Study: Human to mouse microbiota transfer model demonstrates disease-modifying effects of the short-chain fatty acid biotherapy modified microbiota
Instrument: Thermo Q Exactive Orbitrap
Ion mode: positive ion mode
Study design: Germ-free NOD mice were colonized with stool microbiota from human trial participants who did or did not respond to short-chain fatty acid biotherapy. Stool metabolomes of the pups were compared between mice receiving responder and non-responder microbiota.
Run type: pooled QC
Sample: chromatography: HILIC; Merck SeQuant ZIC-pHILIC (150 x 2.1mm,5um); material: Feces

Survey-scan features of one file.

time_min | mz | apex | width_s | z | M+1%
7.68 | 176.0382 | 1.8e6 | 5 | - | -
7.68 | 662.2952 | 1.7e6 | 4 | - | -
7.68 | 120.0659 | 1.7e6 | 4 | - | -
7.68 | 240.1431 | 1.7e6 | 9 | - | -
7.68 | 241.1301 | 1.6e6 | 4 | - | -
7.68 | 468.3444 | 1.6e6 | 4 | - | -
7.68 | 301.1186 | 1.5e6 | 5 | - | -
7.70 | 552.2662 | 5.1e6 | 5 | 1 | 27
7.70 | 147.0769 | 4.3e6 | 6 | - | -
7.70 | 465.3465 | 2.2e6 | 4 | - | -
7.70 | 540.3212 | 2.0e6 | 3 | - | -
7.70 | 302.3063 | 1.9e6 | 8 | - | -
7.70 | 554.3367 | 1.6e6 | 3 | 1 | 51
7.71 | 615.1804 | 1.9e6 | 9 | 1 | 38
7.71 | 332.3318 | 1.6e6 | 10 | - | -
7.91 | 124.0397 | 7.2e6 | 16 | 1 | 7
7.91 | 189.1241 | 4.1e6 | 40 | - | -
7.96 | 118.0866 | 2.3e6 | 28 | - | -
8.04 | 269.1615 | 4.4e6 | 26 | - | -
8.04 | 283.1408 | 2.7e6 | 19 | 1 | 13
8.04 | 279.1462 | 1.8e6 | 20 | 1 | 13
8.12 | 170.0818 | 1.3e7 | 14 | 1 | 8
8.12 | 310.1404 | 3.2e6 | 26 | 1 | 16
8.15 | 615.4047 | 6.9e6 | 23 | 1 | 38
8.39 | 219.1346 | 2.8e6 | 45 | - | -
8.42 | 247.1448 | 1.1e7 | 16 | 1 | 15
8.62 | 141.1139 | 2.6e6 | 80 | - | -
8.70 | 134.0274 | 2.2e6 | 15 | 1 | 7
8.81 | 303.1541 | 1.7e6 | 29 | - | -
8.86 | 222.1165 | 3.7e7 | 14 | 1 | 10
8.86 | 302.1505 | 9.6e6 | 28 | - | -
8.86 | 244.0984 | 3.9e6 | 13 | 1 | 8
8.88 | 215.1397 | 9.5e6 | 27 | 1 | 12
8.96 | 343.1618 | 6.6e6 | 15 | 1 | 20
9.03 | 130.1594 | 1.4e7 | 45 | 1 | 9
9.03 | 414.2356 | 4.7e6 | 16 | 1 | 22
9.18 | 128.9538 | 5.7e6 | 129 | - | -
9.26 | 373.2340 | 1.5e7 | 66 | - | -
9.32 | 136.0622 | 6.8e6 | 14 | 1 | 6
9.37 | 255.1459 | 2.6e6 | 21 | 1 | 13
9.40 | 298.1516 | 6.7e6 | 14 | 1 | 14
9.40 | 212.1216 | 1.7e6 | 14 | 2 | 24
9.43 | 241.1554 | 3.4e6 | 16 | 1 | 14
9.43 | 374.2375 | 3.2e6 | 63 | - | -
9.45 | 343.1982 | 8.9e6 | 16 | 1 | 16
9.54 | 229.1553 | 2.6e6 | 13 | 1 | 12
9.70 | 294.1554 | 4.2e6 | 25 | 1 | 14
9.70 | 225.0989 | 3.9e6 | 15 | 1 | 11
9.71 | 246.1455 | 1.6e6 | 25 | 1 | 13
9.76 | 146.1656 | 2.4e6 | 111 | - | -
9.81 | 219.0982 | 4.5e6 | 19 | 1 | 11
9.88 | 166.0868 | 8.9e7 | 13 | 1 | 10
9.88 | 212.0958 | 7.7e7 | 101 | 1 | 8
9.88 | 417.1988 | 6.6e7 | 16 | 1 | 19
9.88 | 120.0811 | 2.6e7 | 13 | 1 | 8
9.88 | 234.0778 | 9.4e6 | 75 | - | -
9.88 | 141.1139 | 3.6e6 | 61 | 1 | 8
9.88 | 200.0984 | 3.2e6 | 16 | 2 | 26
9.88 | 228.0985 | 3.0e6 | 14 | 1 | 15
9.88 | 104.0708 | 1.9e6 | 141 | - | -
9.88 | 399.1881 | 1.7e6 | 13 | 1 | 19
9.93 | 439.1811 | 2.7e6 | 16 | 1 | 21
9.93 | 250.0521 | 1.8e6 | 47 | - | -
9.95 | 171.1134 | 3.7e6 | 159 | - | -
9.98 | 404.1858 | 1.5e7 | 11 | 1 | 19
9.98 | 239.1265 | 3.3e6 | 5 | - | -
9.99 | 277.0627 | 1.4e7 | 13 | 1 | 9
9.99 | 655.2984 | 3.4e6 | 13 | 1 | 34
9.99 | 521.1701 | 3.3e6 | 16 | - | -
9.99 | 543.1519 | 1.8e6 | 11 | - | -
10.01 | 803.2315 | 2.0e6 | 6 | - | -
10.01 | 319.1404 | 1.8e6 | 14 | - | -
10.04 | 472.1767 | 2.7e6 | 15 | - | -
10.05 | 159.0282 | 2.1e6 | 14 | - | -
10.05 | 262.1649 | 1.8e6 | 15 | - | -
10.05 | 302.1145 | 1.7e6 | 35 | - | -
10.07 | 759.2673 | 6.4e6 | 14 | 1 | 35
10.07 | 263.0838 | 4.1e6 | 58 | - | -
10.07 | 781.2497 | 3.8e6 | 6 | 1 | 29
10.07 | 710.2753 | 1.6e6 | 15 | - | -
10.08 | 515.1610 | 4.1e6 | 28 | - | -
10.08 | 629.2286 | 2.5e6 | 13 | 2 | 54
10.10 | 342.1701 | 2.7e6 | 37 | - | -
10.11 | 397.1271 | 3.6e6 | 14 | 1 | 20
10.13 | 997.3676 | 2.3e6 | 19 | 1 | 42
10.14 | 239.0096 | 3.6e6 | 8 | - | -
10.14 | 748.2766 | 2.5e6 | 21 | 2 | 93
10.14 | 239.1963 | 2.3e6 | 6 | - | -
10.16 | 137.0462 | 8.9e7 | 15 | 1 | 6
10.16 | 239.1458 | 1.4e7 | 17 | - | -
10.17 | 618.2372 | 5.6e6 | 25 | - | -
10.17 | 477.3181 | 1.8e6 | 5 | - | -
10.19 | 88.0758 | 2.1e6 | 6 | - | -
10.20 | 440.2513 | 1.3e7 | 21 | 1 | 25
10.20 | 375.1453 | 4.7e6 | 13 | - | -
10.20 | 856.3361 | 2.2e6 | 25 | - | -
10.22 | 450.1949 | 1.2e7 | 56 | - | -
10.23 | 678.3500 | 2.6e6 | 15 | - | -
10.25 | 618.7385 | 3.1e6 | 23 | 2 | 75
10.25 | 856.8358 | 1.7e6 | 21 | - | -
10.26 | 739.2858 | 1.0e7 | 45 | 1 | 35
10.30 | 738.7878 | 2.3e6 | 16 | - | -
10.31 | 88.0754 | 2.3e6 | 5 | - | -
10.33 | 239.0086 | 4.5e6 | 5 | - | -
10.33 | 261.0771 | 2.0e6 | 26 | - | -
10.36 | 502.1877 | 1.9e6 | 22 | - | -
10.36 | 298.1552 | 1.7e6 | 29 | - | -
10.39 | 88.0759 | 2.6e6 | 5 | - | -
10.40 | 239.2076 | 4.1e6 | 7 | - | -
10.40 | 144.1023 | 4.0e6 | 12 | - | -
10.40 | 339.1400 | 3.0e6 | 10 | - | -
10.40 | 753.2562 | 2.4e6 | 24 | - | -
10.42 | 239.1667 | 2.1e6 | 15 | - | -
10.45 | 239.0527 | 4.8e6 | 12 | - | -
10.45 | 130.0503 | 1.9e6 | 22 | - | -
10.49 | 239.1261 | 2.3e7 | 15 | - | -
10.49 | 239.1457 | 1.7e7 | 6 | - | -
10.49 | 239.0589 | 8.6e6 | 5 | - | -
10.51 | 132.1023 | 5.7e7 | 15 | 1 | 6
10.52 | 370.2013 | 5.4e7 | 15 | 1 | 16
10.52 | 239.1388 | 1.5e7 | 17 | - | -
10.52 | 204.1235 | 1.4e7 | 14 | 1 | 19
10.52 | 834.8553 | 3.1e6 | 13 | - | -
10.52 | 88.0757 | 3.0e6 | 8 | - | -
10.52 | 964.8955 | 2.7e6 | 15 | - | -
10.52 | 477.2971 | 2.4e6 | 19 | - | -
10.54 | 477.1490 | 4.5e6 | 32 | - | -
10.54 | 845.8449 | 3.6e6 | 15 | - | -
10.55 | 239.0858 | 2.7e7 | 38 | - | -
10.55 | 119.3002 | 2.5e6 | 19 | - | -
10.55 | 846.4029 | 2.4e6 | 6 | - | -
10.55 | 113.1074 | 1.7e6 | 26 | - | -
10.57 | 477.2059 | 9.1e8 | 26 | 1 | 19
10.57 | 715.3045 | 8.8e7 | 15 | 1 | 31
10.57 | 152.0379 | 5.1e6 | 21 | - | -
10.57 | 964.3949 | 3.4e6 | 15 | 1 | 83
10.57 | 1083.9443 | 3.0e6 | 7 | - | -
10.58 | 239.1059 | 3.9e9 | 38 | 1 | 9
10.58 | 86.0965 | 4.0e6 | 15 | - | -
10.58 | 835.3522 | 3.1e6 | 8 | - | -
10.60 | 953.4042 | 1.3e7 | 12 | 1 | 45
10.60 | 99.0920 | 7.7e6 | 38 | - | -
10.60 | 477.1347 | 6.8e6 | 22 | - | -
10.60 | 372.1984 | 3.4e6 | 15 | - | -
10.60 | 256.1331 | 1.7e6 | 21 | - | -
10.61 | 239.0807 | 3.1e7 | 31 | - | -
10.61 | 239.0732 | 1.7e7 | 14 | - | -
10.61 | 239.1541 | 1.6e7 | 12 | - | -
10.61 | 726.2958 | 2.5e6 | 21 | - | -
10.64 | 845.3438 | 4.5e6 | 16 | - | -
10.64 | 834.3533 | 2.8e6 | 14 | - | -
10.64 | 108.3760 | 1.6e6 | 24 | - | -
10.66 | 975.3858 | 2.9e7 | 38 | 1 | 39
10.66 | 193.1426 | 2.9e6 | 49 | - | -
10.66 | 607.2466 | 2.8e6 | 33 | - | -
10.69 | 618.2373 | 4.4e6 | 13 | - | -
10.69 | 856.3341 | 2.8e6 | 11 | - | -
10.69 | 738.7881 | 2.4e6 | 8 | - | -
10.72 | 737.2865 | 5.8e7 | 45 | 1 | 35
10.72 | 239.1459 | 8.7e6 | 8 | - | -
10.72 | 374.2375 | 1.8e6 | 275 | - | -
10.73 | 737.7874 | 5.2e6 | 8 | - | -
10.73 | 451.1972 | 3.1e6 | 15 | - | -
10.73 | 748.2752 | 2.1e6 | 8 | - | -
10.75 | 499.1879 | 7.1e7 | 50 | 1 | 20
10.75 | 759.2670 | 7.5e6 | 6 | 1 | 37
10.75 | 997.3680 | 1.6e6 | 7 | - | -
10.75 | 452.1926 | 1.5e6 | 10 | - | -
10.76 | 618.7384 | 2.5e6 | 8 | 2 | 76
10.76 | 629.2282 | 1.8e6 | 7 | - | -
10.78 | 283.0702 | 5.4e6 | 15 | - | -
10.78 | 781.2496 | 3.4e6 | 5 | - | -
10.78 | 788.6168 | 1.7e6 | 37 | - | -
10.78 | 210.1341 | 1.7e6 | 16 | - | -
10.80 | 261.0885 | 1.0e8 | 57 | 1 | 9
10.80 | 277.0627 | 1.5e7 | 8 | 1 | 10
10.80 | 239.0583 | 4.7e6 | 4 | - | -
10.80 | 521.1701 | 3.8e6 | 9 | 1 | 29
10.80 | 760.5859 | 2.5e6 | 56 | - | -
10.80 | 543.1527 | 2.5e6 | 6 | - | -
10.81 | 192.1390 | 1.5e7 | 58 | - | -
10.81 | 162.0766 | 7.1e6 | 11 | - | -
10.81 | 302.1147 | 1.7e6 | 13 | - | -
10.83 | 472.1767 | 3.1e6 | 10 | 1 | 20
10.86 | 289.1589 | 1.7e6 | 20 | - | -
10.87 | 137.0462 | 3.2e6 | 15 | - | -
10.87 | 269.0885 | 2.0e6 | 13 | - | -
10.87 | 250.0518 | 1.9e6 | 29 | - | -
10.89 | 291.0705 | 2.6e6 | 10 | 1 | 11
10.92 | 298.1526 | 2.7e6 | 20 | - | -
10.92 | 130.0502 | 2.0e6 | 19 | - | -
10.95 | 141.1139 | 2.7e6 | 165 | - | -
10.98 | 148.0608 | 7.7e6 | 15 | 1 | 7
11.00 | 106.0501 | 1.6e6 | 16 | - | -
11.05 | 118.0865 | 3.8e7 | 13 | 1 | 5
11.05 | 384.1885 | 4.7e6 | 14 | 1 | 20
11.06 | 132.1023 | 1.0e8 | 15 | 1 | 7
11.08 | 86.0966 | 6.6e6 | 11 | 1 | 8
11.08 | 227.1146 | 4.8e6 | 16 | 1 | 11
11.08 | 318.1667 | 2.1e6 | 15 | 1 | 19
